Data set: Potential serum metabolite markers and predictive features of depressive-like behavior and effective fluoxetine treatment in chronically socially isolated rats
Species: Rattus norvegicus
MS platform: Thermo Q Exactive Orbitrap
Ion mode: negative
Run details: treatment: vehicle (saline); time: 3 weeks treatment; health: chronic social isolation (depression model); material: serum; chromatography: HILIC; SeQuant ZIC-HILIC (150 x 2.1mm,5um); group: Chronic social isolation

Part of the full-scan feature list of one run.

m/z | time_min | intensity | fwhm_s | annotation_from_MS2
61.9883 | 0.20 | 1.3e6 | 21 |
89.0251 | 0.67 | 4.9e6 | 45 |
244.9083 | 0.79 | 1.1e6 | 10 |
246.9054 | 0.79 | 9.6e5 | 10 |
293.1792 | 0.84 | 2.9e7 | 10 | C14H29O4S-
309.1738 | 0.84 | 2.5e6 | 10 |
337.2053 | 0.84 | 1.9e6 | 10 |
381.2313 | 0.84 | 9.4e5 | 10 |
230.9971 | 0.90 | 1.6e8 | 13 |
151.0410 | 0.90 | 3.0e7 | 13 |
397.2259 | 0.90 | 1.5e6 | 17 |
325.1841 | 0.95 | 6.8e6 | 13 | C18H29O3S-
311.1686 | 0.95 | 4.3e6 | 10 | C17H27O3S-
217.0180 | 0.95 | 3.0e6 | 10 |
339.1996 | 0.95 | 2.6e6 | 10 |
359.2227 | 0.95 | 7.1e5 | 10 |
129.0571 | 1.01 | 7.9e6 | 10 |
279.1238 | 1.01 | 4.3e6 | 20 | C15H19O5-
453.2859 | 1.01 | 4.0e6 | 17 |
112.9870 | 1.01 | 3.9e6 | 10 |
181.0880 | 1.01 | 3.9e6 | 13 |
335.2227 | 1.01 | 2.9e6 | 10 |
117.0572 | 1.01 | 2.3e6 | 17 |
351.2176 | 1.01 | 2.2e6 | 13 |
137.0256 | 1.01 | 2.1e6 | 17 |
131.0726 | 1.01 | 2.1e6 | 13 |
165.0566 | 1.01 | 2.0e6 | 17 |
375.1845 | 1.01 | 2.0e6 | 17 |
367.2129 | 1.01 | 1.7e6 | 13 |
159.0673 | 1.01 | 1.6e6 | 20 |
297.1528 | 1.01 | 1.3e6 | 10 |
144.0466 | 1.01 | 1.3e6 | 17 |
137.0984 | 1.01 | 1.0e6 | 17 |
91.0043 | 1.01 | 6.8e5 | 17 |
197.8086 | 1.06 | 2.5e6 | 20 |
195.8115 | 1.06 | 2.0e6 | 20 |
172.9922 | 1.06 | 1.7e6 | 13 |
160.8430 | 1.06 | 9.6e5 | 14 |
162.8402 | 1.06 | 8.6e5 | 14 |
149.9956 | 1.12 | 1.4e6 | 17 |
185.1192 | 1.18 | 4.2e6 | 11 |
141.1298 | 1.18 | 1.1e6 | 14 |
265.1445 | 1.18 | 8.3e5 | 11 | C15H21O4-
61.9883 | 1.24 | 2.6e6 | 14 |
335.2231 | 1.24 | 1.9e6 | 14 |
187.1348 | 1.24 | 8.6e5 | 14 |
181.0880 | 1.30 | 7.5e5 | 11 |
159.1038 | 1.30 | 6.1e5 | 14 |
61.9883 | 1.36 | 2.6e6 | 14 |
437.2909 | 1.36 | 1.1e6 | 10 |
201.1140 | 1.36 | 7.8e5 | 10 |
271.2280 | 1.36 | 5.9e5 | 14 |
129.0571 | 1.41 | 4.1e7 | 10 |
117.0572 | 1.41 | 1.5e7 | 10 |
137.0256 | 1.41 | 1.2e7 | 13 |
145.0518 | 1.41 | 5.3e6 | 13 |
165.0565 | 1.41 | 4.9e6 | 17 |
131.0726 | 1.41 | 3.8e6 | 13 |
158.0833 | 1.41 | 3.4e6 | 13 |
71.0140 | 1.41 | 1.9e6 | 10 |
104.0446 | 1.41 | 1.8e6 | 10 |
187.0984 | 1.41 | 9.6e5 | 10 |
143.0725 | 1.41 | 6.2e5 | 10 |
293.1792 | 1.47 | 5.2e6 | 16 | C14H29O4S-
178.0517 | 1.52 | 6.1e7 | 9 |
245.0124 | 1.52 | 4.7e6 | 9 | C9H9O6S-
90.0281 | 1.52 | 4.5e6 | 9 |
134.0623 | 1.52 | 2.9e6 | 9 |
159.0672 | 1.52 | 9.9e5 | 19 |
89.0250 | 1.57 | 1.2e9 | 9 |
230.9971 | 1.57 | 4.7e8 | 9 |
201.0233 | 1.57 | 2.4e8 | 9 |
151.0410 | 1.57 | 6.6e7 | 9 | C8H7O3-
153.0204 | 1.57 | 4.2e7 | 16 |
112.9869 | 1.57 | 3.8e7 | 9 |
90.0283 | 1.57 | 3.8e7 | 9 |
121.0671 | 1.57 | 5.7e6 | 23 |
147.0674 | 1.57 | 4.5e6 | 16 |
311.1685 | 1.57 | 2.8e6 | 22 |
187.0426 | 1.57 | 1.7e6 | 23 |
189.0775 | 1.57 | 1.3e6 | 13 |
79.9566 | 1.57 | 1.3e6 | 9 |
79.9570 | 1.57 | 1.1e6 | 19 |
135.0311 | 1.57 | 8.3e5 | 9 |
92.0265 | 1.57 | 8.0e5 | 16 |
131.0362 | 1.62 | 1.2e7 | 16 |
239.9975 | 1.62 | 7.9e6 | 9 |
115.0413 | 1.62 | 3.3e6 | 16 |
87.0093 | 1.62 | 2.3e6 | 22 |
175.0619 | 1.62 | 2.3e6 | 16 |
89.0289 | 1.62 | 1.3e6 | 32 |
118.9054 | 1.62 | 1.1e6 | 13 |
116.9084 | 1.62 | 1.1e6 | 13 |
160.0413 | 1.62 | 1.1e6 | 13 |
89.0021 | 1.62 | 9.0e5 | 16 |
133.0519 | 1.73 | 1.9e7 | 16 |
225.0443 | 1.73 | 1.1e6 | 13 |
89.0296 | 1.73 | 6.0e5 | 35 |
218.1039 | 1.79 | 2.3e7 | 13 |
129.0207 | 1.79 | 4.0e6 | 13 |
333.0074 | 1.84 | 2.9e6 | 13 | C15H9O7S-
188.0936 | 1.84 | 9.7e5 | 13 |
89.0251 | 1.89 | 1.6e8 | 16 |
321.0437 | 1.89 | 2.0e6 | 13 |
277.0595 | 1.95 | 2.4e6 | 10 |
231.0777 | 1.95 | 1.9e6 | 10 |
241.0833 | 1.95 | 1.6e6 | 16 |
73.0293 | 1.95 | 6.6e5 | 13 |
73.0297 | 2.00 | 6.2e6 | 13 |
117.0207 | 2.05 | 5.8e7 | 13 |
75.0089 | 2.16 | 1.3e6 | 19 |
116.0366 | 2.21 | 1.8e6 | 13 |
157.9018 | 2.21 | 6.3e5 | 16 |
89.0250 | 2.27 | 1.0e8 | 23 |
211.0287 | 2.27 | 1.3e7 | 13 |
87.0094 | 2.27 | 9.4e5 | 13 |
178.8812 | 2.27 | 6.6e5 | 26 |
298.9786 | 2.32 | 5.2e6 | 10 |
161.0466 | 2.32 | 2.7e6 | 13 | C6H9O5-
242.9969 | 2.32 | 1.7e6 | 13 | C9H7O6S-
222.0811 | 2.38 | 6.1e6 | 13 |
181.0516 | 2.43 | 4.6e6 | 13 |
217.0180 | 2.43 | 9.0e5 | 17 | C8H9O5S-
217.0529 | 2.43 | 6.2e5 | 13 |
188.0031 | 2.49 | 5.6e6 | 13 |
160.0626 | 2.54 | 2.4e6 | 13 |
87.0094 | 2.65 | 6.2e6 | 42 |
607.4216 | 2.65 | 2.3e6 | 13 |
233.0128 | 2.65 | 1.5e6 | 26 | C8H9O6S-
273.0728 | 2.65 | 1.4e6 | 13 |
227.0678 | 2.65 | 1.0e6 | 13 |
263.0439 | 2.65 | 8.0e5 | 10 |
204.9817 | 2.71 | 1.4e6 | 13 |
256.0651 | 2.71 | 1.3e6 | 16 |
89.0250 | 2.76 | 8.3e7 | 13 |
579.3905 | 2.76 | 8.5e6 | 16 | C33H55O8-
61.9882 | 2.76 | 2.9e6 | 33 |
133.0519 | 2.76 | 2.3e6 | 36 |
117.0207 | 2.76 | 7.3e5 | 26 |
551.3587 | 2.82 | 2.8e6 | 13 |
217.0180 | 2.82 | 1.3e6 | 13 | C8H9O5S-
103.0411 | 2.82 | 8.9e5 | 16 |
89.0250 | 2.87 | 9.2e7 | 42 |
273.0075 | 2.93 | 2.8e7 | 16 |
242.9970 | 2.93 | 9.2e6 | 16 | C9H7O6S-
182.0468 | 2.93 | 3.7e6 | 16 |
193.0511 | 2.93 | 2.2e6 | 16 |
226.0185 | 2.93 | 1.4e6 | 13 |
119.0515 | 2.93 | 1.2e6 | 16 |
138.0572 | 2.93 | 8.8e5 | 16 |
163.0411 | 2.93 | 7.2e5 | 16 |
134.0386 | 2.93 | 5.8e5 | 19 |
128.0366 | 2.98 | 4.6e7 | 19 |
239.9976 | 2.98 | 5.5e6 | 13 | C9H6NO5S-
268.9972 | 2.98 | 2.3e6 | 13 |
257.0781 | 2.98 | 2.0e6 | 16 |
160.0415 | 2.98 | 1.6e6 | 13 |
514.0115 | 2.98 | 1.6e6 | 13 |
215.1043 | 2.98 | 1.2e6 | 13 | C9H16N2O4 [M-H]-
134.0504 | 2.98 | 9.8e5 | 16 |
160.0447 | 3.03 | 4.8e6 | 13 |
315.0478 | 3.03 | 1.3e6 | 13 |
164.0519 | 3.03 | 7.5e5 | 13 |
89.0250 | 3.19 | 7.3e7 | 10 |
245.0126 | 3.25 | 1.9e7 | 26 |
103.0411 | 3.25 | 7.4e5 | 19 |
491.0322 | 3.25 | 6.5e5 | 16 |
110.9771 | 3.30 | 2.3e6 | 19 |
206.0463 | 3.30 | 6.2e5 | 13 |
61.9884 | 3.35 | 9.7e5 | 13 |
89.0250 | 3.41 | 1.1e8 | 26 |
126.9063 | 3.41 | 9.4e7 | 13 |
61.9882 | 3.41 | 5.5e6 | 13 |
187.0426 | 3.41 | 1.7e6 | 13 |
217.0526 | 3.41 | 1.3e6 | 13 |
242.9969 | 3.46 | 2.2e7 | 19 | C9H7O6S-
297.0977 | 3.46 | 6.3e6 | 13 |
226.0183 | 3.46 | 3.1e6 | 13 |
171.0420 | 3.46 | 2.0e6 | 10 |
163.0410 | 3.46 | 1.2e6 | 19 |
229.0390 | 3.46 | 8.4e5 | 13 |
89.0250 | 3.51 | 1.4e8 | 13 |
119.0362 | 3.51 | 7.3e7 | 13 |
246.9918 | 3.51 | 2.0e7 | 13 |
128.0366 | 3.51 | 1.9e7 | 13 |
115.0050 | 3.51 | 8.1e6 | 13 |
261.0072 | 3.51 | 6.2e6 | 16 |
160.0447 | 3.51 | 3.3e6 | 13 |
167.0358 | 3.51 | 2.9e6 | 13 |
133.0518 | 3.51 | 2.3e6 | 13 |
333.0074 | 3.51 | 1.8e6 | 13 | C15H9O7S-
129.0570 | 3.51 | 1.8e6 | 13 |
71.0139 | 3.51 | 1.2e6 | 13 |
621.4008 | 3.51 | 1.2e6 | 13 |
103.0411 | 3.51 | 1.1e6 | 19 |
147.0310 | 3.51 | 1.0e6 | 16 | C5H7O5-
149.9955 | 3.51 | 9.3e5 | 266 |
161.0464 | 3.51 | 9.3e5 | 13 | C6H9O5-
117.0207 | 3.51 | 8.8e5 | 13 |
126.9372 | 3.51 | 8.5e5 | 19 |
